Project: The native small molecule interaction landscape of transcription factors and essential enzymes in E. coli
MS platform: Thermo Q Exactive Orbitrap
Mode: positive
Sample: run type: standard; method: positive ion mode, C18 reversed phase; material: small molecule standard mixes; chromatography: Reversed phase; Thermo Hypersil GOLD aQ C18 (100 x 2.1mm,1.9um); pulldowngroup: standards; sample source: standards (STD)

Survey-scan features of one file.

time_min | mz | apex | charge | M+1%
3.78 | 241.037 | 5.4e4 | - | -
3.78 | 353.126 | 5.2e4 | - | -
3.78 | 449.148 | 4.4e4 | - | -
3.78 | 253.107 | 3.6e4 | - | -
3.78 | 261.110 | 3.6e4 | - | -
3.80 | 331.115 | 1.7e5 | - | -
3.80 | 491.144 | 1.5e5 | - | -
3.80 | 363.053 | 1.0e5 | - | -
3.80 | 432.145 | 7.5e4 | - | -
3.80 | 292.097 | 5.9e4 | - | -
3.80 | 402.134 | 5.5e4 | - | -
3.80 | 433.875 | 4.9e4 | - | -
3.80 | 328.212 | 4.4e4 | - | -
3.80 | 422.137 | 4.4e4 | - | -
3.82 | 449.182 | 2.8e5 | - | -
3.82 | 239.126 | 1.9e5 | - | -
3.82 | 231.159 | 1.6e5 | - | -
3.82 | 289.074 | 8.7e4 | - | -
3.82 | 153.127 | 8.0e4 | - | -
3.82 | 245.175 | 7.4e4 | - | -
3.82 | 318.113 | 6.4e4 | 1 | 34
3.82 | 185.154 | 4.5e4 | - | -
3.83 | 280.040 | 3.1e5 | - | -
3.83 | 313.019 | 2.6e5 | - | -
3.83 | 251.060 | 2.5e5 | - | -
3.83 | 265.037 | 2.3e5 | - | -
3.83 | 308.035 | 2.2e5 | - | -
3.83 | 383.143 | 2.1e5 | - | -
3.83 | 255.081 | 2.0e5 | - | -
3.83 | 221.011 | 1.9e5 | - | -
3.83 | 177.091 | 1.9e5 | - | -
3.83 | 219.033 | 1.6e5 | - | -
3.83 | 379.082 | 1.6e5 | - | -
3.83 | 281.011 | 1.5e5 | - | -
3.83 | 255.054 | 1.4e5 | - | -
3.83 | 289.055 | 1.4e5 | - | -
3.83 | 349.129 | 1.3e5 | - | -
3.83 | 295.027 | 1.2e5 | - | -
3.83 | 265.065 | 1.1e5 | - | -
3.83 | 380.082 | 1.0e5 | - | -
3.83 | 266.035 | 1.0e5 | - | -
3.83 | 363.090 | 9.8e4 | - | -
3.83 | 462.132 | 9.7e4 | 1 | 34
3.83 | 253.092 | 9.6e4 | - | -
3.83 | 271.027 | 8.5e4 | - | -
3.83 | 327.035 | 8.5e4 | - | -
3.83 | 322.051 | 7.8e4 | - | -
3.83 | 235.082 | 6.8e4 | - | -
3.83 | 269.096 | 6.7e4 | - | -
3.83 | 261.103 | 6.6e4 | - | -
3.83 | 265.075 | 6.6e4 | - | -
3.83 | 223.006 | 6.5e4 | - | -
3.83 | 270.030 | 6.3e4 | - | -
3.83 | 298.050 | 6.1e4 | - | -
3.83 | 711.933 | 6.1e4 | - | -
3.83 | 235.005 | 6.0e4 | - | -
3.83 | 279.053 | 5.9e4 | - | -
3.83 | 257.076 | 5.8e4 | - | -
3.83 | 423.087 | 5.5e4 | - | -
3.83 | 270.982 | 5.5e4 | - | -
3.83 | 401.218 | 5.0e4 | - | -
3.83 | 315.048 | 5.0e4 | - | -
3.83 | 303.071 | 4.6e4 | - | -
3.83 | 388.918 | 3.8e4 | - | -
3.83 | 285.043 | 3.7e4 | - | -
3.83 | 441.210 | 2.9e4 | - | -
3.85 | 580.209 | 2.6e5 | 1 | 33
3.85 | 283.154 | 1.9e5 | - | -
3.85 | 237.149 | 1.8e5 | 1 | 15
3.85 | 297.047 | 1.4e5 | - | -
3.85 | 300.181 | 8.8e4 | - | -
3.85 | 373.023 | 8.3e4 | - | -
3.85 | 223.097 | 7.1e4 | - | -
3.85 | 253.016 | 6.6e4 | - | -
3.85 | 463.079 | 5.2e4 | - | -
3.85 | 492.192 | 4.2e4 | - | -
3.85 | 284.998 | 3.8e4 | - | -
3.85 | 199.097 | 3.8e4 | - | -
3.85 | 251.091 | 3.6e4 | - | -
3.85 | 326.028 | 3.2e4 | - | -
3.87 | 245.079 | 2.6e5 | - | -
3.87 | 219.066 | 2.5e5 | - | -
3.87 | 356.280 | 1.4e5 | - | -
3.87 | 289.180 | 1.3e5 | - | -
3.87 | 413.032 | 9.3e4 | - | -
3.87 | 309.076 | 7.8e4 | - | -
3.87 | 323.022 | 7.2e4 | - | -
3.87 | 187.039 | 5.9e4 | - | -
3.87 | 325.071 | 5.5e4 | - | -
3.87 | 187.112 | 5.3e4 | - | -
3.87 | 233.118 | 4.5e4 | - | -
3.87 | 197.081 | 3.9e4 | - | -
3.87 | 180.984 | 3.7e4 | - | -
3.89 | 323.058 | 9.3e4 | - | -
3.89 | 307.097 | 6.7e4 | - | -
3.89 | 240.160 | 5.6e4 | - | -
3.89 | 245.115 | 4.7e4 | - | -
3.89 | 295.063 | 3.1e4 | - | -
3.91 | 466.127 | 8.2e4 | - | -
3.91 | 266.173 | 8.1e4 | - | -
3.91 | 244.191 | 7.3e4 | - | -
3.91 | 282.113 | 7.1e4 | - | -
3.91 | 258.113 | 6.9e4 | - | -
3.91 | 343.152 | 3.8e4 | - | -
3.93 | 246.243 | 3.1e5 | 1 | 14
3.93 | 226.181 | 3.1e5 | 1 | 16
3.93 | 268.155 | 2.4e5 | - | -
3.93 | 195.102 | 1.5e5 | - | -
3.93 | 596.219 | 9.3e4 | - | -
3.93 | 277.141 | 7.5e4 | - | -
3.93 | 352.043 | 3.0e4 | - | -
3.94 | 324.087 | 1.5e5 | - | -
3.94 | 228.196 | 1.1e5 | - | -
3.94 | 180.136 | 7.6e4 | - | -
3.94 | 249.149 | 3.0e4 | - | -
3.94 | 295.929 | 2.6e4 | - | -
3.96 | 449.182 | 1.4e5 | - | -
3.96 | 473.032 | 1.4e5 | - | -
3.96 | 257.081 | 1.2e5 | - | -
3.96 | 253.086 | 1.2e5 | - | -
3.96 | 235.060 | 1.0e5 | - | -
3.96 | 401.103 | 9.5e4 | - | -
3.96 | 417.097 | 8.6e4 | - | -
3.96 | 183.081 | 6.7e4 | - | -
3.96 | 325.163 | 6.1e4 | - | -
3.96 | 229.086 | 5.8e4 | - | -
3.96 | 464.171 | 5.7e4 | - | -
3.96 | 255.066 | 5.2e4 | - | -
3.96 | 412.197 | 3.8e4 | - | -
3.96 | 256.960 | 3.6e4 | - | -
3.96 | 297.076 | 2.9e4 | - | -
3.96 | 297.169 | 2.6e4 | - | -
3.98 | 462.323 | 3.0e5 | - | -
3.98 | 287.134 | 3.0e5 | 1 | 20
3.98 | 317.089 | 2.4e5 | - | -
3.98 | 301.074 | 2.3e5 | - | -
3.98 | 245.156 | 2.2e5 | - | -
3.98 | 267.138 | 2.2e5 | - | -
3.98 | 351.093 | 2.1e5 | - | -
3.98 | 493.275 | 1.9e5 | - | -
3.98 | 323.080 | 1.9e5 | - | -
3.98 | 291.090 | 1.7e5 | - | -
3.98 | 346.108 | 1.6e5 | - | -
3.98 | 488.320 | 1.6e5 | - | -
3.98 | 417.152 | 1.5e5 | - | -
3.98 | 415.233 | 1.4e5 | - | -
3.98 | 342.088 | 1.3e5 | - | -
3.98 | 311.052 | 1.3e5 | - | -
3.98 | 289.123 | 1.2e5 | - | -
3.98 | 261.079 | 1.1e5 | - | -
3.98 | 435.147 | 1.0e5 | 1 | 25
3.98 | 311.145 | 9.9e4 | - | -
3.98 | 273.079 | 9.6e4 | - | -
3.98 | 492.279 | 9.1e4 | - | -
3.98 | 285.148 | 9.0e4 | - | -
3.98 | 455.226 | 6.4e4 | - | -
3.98 | 318.076 | 6.3e4 | - | -
3.98 | 315.159 | 5.8e4 | - | -
3.98 | 244.159 | 5.5e4 | - | -
3.98 | 553.171 | 5.3e4 | - | -
3.98 | 227.128 | 5.2e4 | - | -
3.98 | 440.112 | 5.1e4 | - | -
3.98 | 182.951 | 5.0e4 | - | -
3.98 | 395.171 | 4.8e4 | - | -
3.98 | 202.217 | 4.4e4 | - | -
3.98 | 183.138 | 3.8e4 | - | -
3.98 | 437.163 | 3.6e4 | - | -
3.98 | 397.222 | 3.5e4 | - | -
3.98 | 314.162 | 3.5e4 | - | -
3.98 | 257.175 | 2.7e4 | - | -
3.98 | 450.270 | 2.6e4 | - | -
4.00 | 318.087 | 1.8e5 | - | -
4.00 | 429.249 | 1.6e5 | - | -
4.00 | 411.238 | 1.4e5 | - | -
4.00 | 192.980 | 1.3e5 | - | -
4.00 | 262.238 | 1.2e5 | - | -
4.00 | 402.134 | 1.1e5 | 1 | 33
4.00 | 262.182 | 9.7e4 | - | -
4.00 | 355.154 | 7.6e4 | - | -
4.00 | 408.980 | 6.2e4 | - | -
4.00 | 289.163 | 5.6e4 | - | -
4.00 | 259.171 | 5.2e4 | - | -
4.00 | 451.232 | 5.2e4 | - | -
4.00 | 266.141 | 5.1e4 | - | -
4.00 | 687.235 | 4.2e4 | - | -
4.00 | 293.136 | 4.0e4 | - | -
4.00 | 261.186 | 3.8e4 | - | -
4.02 | 352.155 | 3.2e4 | - | -
4.03 | 258.207 | 5.9e4 | - | -
4.03 | 240.196 | 5.0e4 | - | -
4.05 | 253.142 | 2.6e5 | - | -
4.05 | 245.175 | 2.5e5 | - | -
4.05 | 354.134 | 2.2e5 | 1 | 23
4.05 | 179.107 | 2.2e5 | 1 | 11
4.05 | 167.143 | 1.4e5 | - | -
4.05 | 231.160 | 1.3e5 | - | -
4.05 | 259.191 | 1.3e5 | - | -
4.05 | 335.103 | 1.3e5 | - | -
4.05 | 239.165 | 1.2e5 | - | -
4.05 | 303.090 | 1.0e5 | - | -
4.05 | 225.043 | 1.0e5 | - | -
4.05 | 275.164 | 7.5e4 | - | -
4.05 | 247.170 | 6.8e4 | - | -
4.05 | 620.204 | 5.9e4 | - | -
4.05 | 177.128 | 5.2e4 | - | -
4.05 | 285.079 | 4.8e4 | - | -
4.05 | 317.105 | 3.7e4 | - | -
4.05 | 239.059 | 3.3e4 | - | -
4.07 | 219.091 | 3.0e5 | - | -
4.07 | 375.184 | 2.4e5 | - | -
4.07 | 223.064 | 2.4e5 | - | -
4.07 | 262.087 | 2.0e5 | - | -
4.07 | 233.107 | 1.8e5 | - | -
4.07 | 263.058 | 1.5e5 | - | -
4.07 | 277.074 | 1.2e5 | - | -
4.07 | 309.170 | 1.2e5 | - | -
4.07 | 237.080 | 1.2e5 | - | -
4.07 | 325.147 | 1.1e5 | - | -
4.07 | 248.082 | 9.6e4 | - | -
4.07 | 309.083 | 9.6e4 | - | -
4.07 | 201.080 | 7.4e4 | - | -
4.07 | 237.128 | 7.4e4 | - | -
4.07 | 362.983 | 6.5e4 | - | -
4.07 | 261.099 | 6.1e4 | - | -
4.07 | 247.122 | 5.7e4 | - | -
4.07 | 235.140 | 5.6e4 | - | -
4.07 | 271.103 | 5.6e4 | - | -
4.07 | 235.063 | 5.2e4 | - | -
4.07 | 251.144 | 4.5e4 | - | -
4.07 | 401.222 | 4.3e4 | - | -
4.07 | 241.038 | 4.0e4 | - | -
4.07 | 227.023 | 3.9e4 | - | -
4.07 | 189.091 | 3.8e4 | - | -
4.07 | 356.207 | 3.6e4 | - | -
4.07 | 391.210 | 3.4e4 | - | -
4.07 | 319.189 | 3.2e4 | - | -
4.07 | 224.063 | 3.1e4 | - | -
4.07 | 179.071 | 2.9e4 | - | -
4.07 | 207.102 | 2.9e4 | - | -
4.09 | 439.233 | 2.9e5 | 1 | 23
4.09 | 436.235 | 2.6e5 | 1 | 27
4.09 | 295.067 | 2.3e5 | - | -
4.09 | 247.084 | 1.8e5 | - | -
4.09 | 235.133 | 1.7e5 | - | -
4.09 | 329.006 | 1.5e5 | - | -
4.09 | 408.229 | 1.3e5 | - | -
4.09 | 457.244 | 1.0e5 | - | -
4.09 | 201.042 | 9.7e4 | - | -
4.09 | 237.102 | 8.9e4 | - | -
4.09 | 418.224 | 8.3e4 | - | -
4.09 | 458.217 | 7.6e4 | - | -
4.09 | 479.226 | 7.3e4 | - | -
4.09 | 207.092 | 6.2e4 | - | -
4.09 | 253.075 | 6.1e4 | - | -
4.09 | 355.070 | 5.9e4 | - | -
4.09 | 378.213 | 5.6e4 | - | -
4.09 | 276.103 | 5.3e4 | - | -
4.09 | 331.003 | 5.3e4 | - | -
4.09 | 251.117 | 5.2e4 | - | -
4.09 | 305.174 | 4.0e4 | - | -
4.09 | 257.115 | 3.3e4 | - | -
4.09 | 213.148 | 2.6e4 | - | -
4.11 | 327.009 | 1.4e5 | - | -
4.11 | 283.191 | 1.2e5 | - | -
4.11 | 480.241 | 1.1e5 | 1 | 46
4.11 | 245.186 | 8.0e4 | - | -
4.11 | 251.000 | 6.1e4 | - | -
4.11 | 252.998 | 4.3e4 | - | -
4.11 | 359.139 | 3.2e4 | - | -
4.11 | 337.164 | 2.7e4 | - | -
4.13 | 330.228 | 5.6e4 | - | -
4.13 | 302.082 | 3.9e4 | - | -
4.13 | 165.128 | 3.9e4 | - | -
4.14 | 251.128 | 3.0e5 | 1 | 18
4.14 | 383.116 | 2.8e5 | 1 | 19
4.14 | 397.131 | 2.4e5 | 1 | 21
4.14 | 267.196 | 2.3e5 | 1 | 16
4.14 | 339.179 | 2.2e5 | - | -
4.14 | 356.244 | 1.9e5 | 1 | 19
4.14 | 183.081 | 1.5e5 | - | -
4.14 | 397.203 | 1.4e5 | - | -
4.14 | 411.111 | 1.2e5 | - | -
4.14 | 299.185 | 1.2e5 | - | -
4.14 | 171.138 | 9.5e4 | - | -
4.14 | 317.196 | 8.8e4 | - | -
4.14 | 582.155 | 8.1e4 | 1 | 41
4.14 | 424.119 | 8.0e4 | - | -
4.14 | 401.082 | 7.6e4 | - | -
4.14 | 162.015 | 7.5e4 | - | -
4.14 | 342.228 | 7.3e4 | - | -
4.14 | 181.050 | 7.1e4 | - | -
4.14 | 550.246 | 6.8e4 | - | -
4.14 | 365.105 | 6.6e4 | - | -
4.14 | 273.110 | 5.4e4 | - | -
4.14 | 606.912 | 5.2e4 | - | -
4.14 | 371.115 | 5.1e4 | - | -
4.14 | 367.144 | 5.1e4 | - | -
4.14 | 438.134 | 4.6e4 | - | -
4.14 | 153.055 | 4.3e4 | - | -
4.14 | 290.129 | 3.2e4 | - | -
4.14 | 193.086 | 2.9e4 | - | -
4.16 | 219.102 | 1.3e5 | - | -
4.16 | 525.214 | 9.9e4 | - | -
4.16 | 316.109 | 9.0e4 | - | -
4.16 | 367.121 | 7.1e4 | - | -
4.16 | 163.112 | 6.7e4 | - | -
4.16 | 263.127 | 5.4e4 | - | -
4.16 | 449.150 | 4.9e4 | - | -
4.16 | 315.100 | 4.0e4 | - | -
4.16 | 175.076 | 3.6e4 | - | -
4.16 | 331.212 | 3.5e4 | - | -
4.16 | 366.171 | 3.2e4 | - | -
4.18 | 304.097 | 3.1e5 | 1 | 21
4.18 | 381.136 | 2.7e5 | - | -
4.18 | 238.144 | 1.9e5 | - | -
4.18 | 485.239 | 1.8e5 | 1 | 27
4.18 | 467.228 | 1.0e5 | - | -
4.18 | 333.116 | 9.9e4 | - | -
4.18 | 319.136 | 9.8e4 | - | -
4.18 | 305.120 | 9.2e4 | - | -
4.18 | 367.076 | 8.0e4 | - | -
4.18 | 175.112 | 7.3e4 | - | -
4.18 | 185.096 | 4.9e4 | - | -
4.18 | 307.190 | 4.5e4 | - | -
4.18 | 507.221 | 4.0e4 | - | -
4.18 | 337.200 | 3.2e4 | - | -
4.18 | 217.159 | 3.0e4 | - | -
4.18 | 271.190 | 2.7e4 | - | -
4.20 | 217.123 | 1.3e5 | - | -
4.20 | 601.198 | 1.0e5 | - | -
4.20 | 467.161 | 3.2e4 | - | -
4.22 | 503.150 | 2.2e5 | 1 | 33
4.22 | 400.285 | 1.2e5 | 1 | 32
4.22 | 249.103 | 9.5e4 | - | -
4.22 | 418.177 | 8.6e4 | - | -
4.22 | 180.102 | 8.0e4 | - | -
4.22 | 543.142 | 3.8e4 | - | -
4.22 | 285.206 | 3.3e4 | - | -
4.24 | 259.191 | 2.0e5 | - | -
4.24 | 267.157 | 2.0e5 | - | -
4.24 | 245.175 | 1.1e5 | - | -
4.24 | 273.206 | 1.1e5 | - | -
4.24 | 181.159 | 9.3e4 | - | -
4.24 | 349.200 | 6.1e4 | - | -
4.24 | 163.148 | 6.0e4 | - | -
4.24 | 412.119 | 5.0e4 | - | -
4.24 | 306.124 | 4.8e4 | - | -
4.24 | 313.238 | 4.6e4 | - | -
4.24 | 282.171 | 4.5e4 | - | -
4.24 | 215.165 | 4.5e4 | - | -
4.24 | 257.118 | 4.2e4 | - | -
4.24 | 313.201 | 3.9e4 | - | -
4.24 | 227.165 | 3.5e4 | - | -
4.24 | 299.095 | 3.0e4 | - | -
4.24 | 173.133 | 2.7e4 | - | -
4.25 | 358.223 | 2.5e5 | 1 | 20
4.25 | 493.151 | 2.3e5 | 1 | 33
4.25 | 395.116 | 9.1e4 | - | -
4.25 | 515.133 | 6.0e4 | - | -
4.25 | 341.197 | 5.8e4 | - | -
4.25 | 317.105 | 5.6e4 | - | -
4.25 | 404.157 | 4.7e4 | - | -
4.25 | 258.207 | 3.9e4 | - | -
4.25 | 179.143 | 3.4e4 | - | -
4.25 | 331.119 | 3.4e4 | - | -
4.25 | 242.285 | 3.0e4 | - | -
4.25 | 210.157 | 2.6e4 | - | -
4.27 | 252.124 | 1.4e5 | - | -
4.27 | 269.212 | 1.1e5 | - | -
4.27 | 680.251 | 1.1e5 | 1 | 41
4.27 | 287.162 | 1.1e5 | - | -
4.27 | 306.291 | 1.0e5 | - | -
4.27 | 263.200 | 3.3e4 | - | -
4.27 | 286.238 | 3.2e4 | - | -
4.27 | 273.149 | 2.8e4 | - | -
4.27 | 439.166 | 2.7e4 | - | -
4.29 | 513.234 | 2.8e5 | 1 | 24
4.29 | 207.139 | 1.9e5 | - | -
4.29 | 447.131 | 5.7e4 | - | -
4.29 | 241.108 | 5.5e4 | - | -
4.29 | 172.170 | 4.2e4 | - | -
4.29 | 337.105 | 3.2e4 | - | -
4.29 | 535.217 | 3.1e4 | - | -
4.29 | 280.189 | 2.8e4 | - | -
4.29 | 223.097 | 2.6e4 | - | -
4.31 | 253.180 | 1.4e5 | - | -
4.31 | 239.162 | 1.4e5 | - | -
4.31 | 437.195 | 1.1e5 | - | -
4.31 | 460.270 | 8.4e4 | - | -
4.31 | 432.239 | 7.9e4 | - | -
4.31 | 197.118 | 5.3e4 | - | -
4.31 | 193.159 | 5.2e4 | - | -
4.31 | 441.209 | 4.4e4 | - | -
4.33 | 167.071 | 3.1e5 | - | -
4.33 | 235.097 | 2.1e5 | - | -
4.33 | 751.267 | 1.4e5 | 1 | 44
4.33 | 273.110 | 5.3e4 | - | -
4.33 | 282.884 | 3.8e4 | - | -
4.33 | 401.127 | 3.6e4 | - | -
4.33 | 393.100 | 3.4e4 | - | -
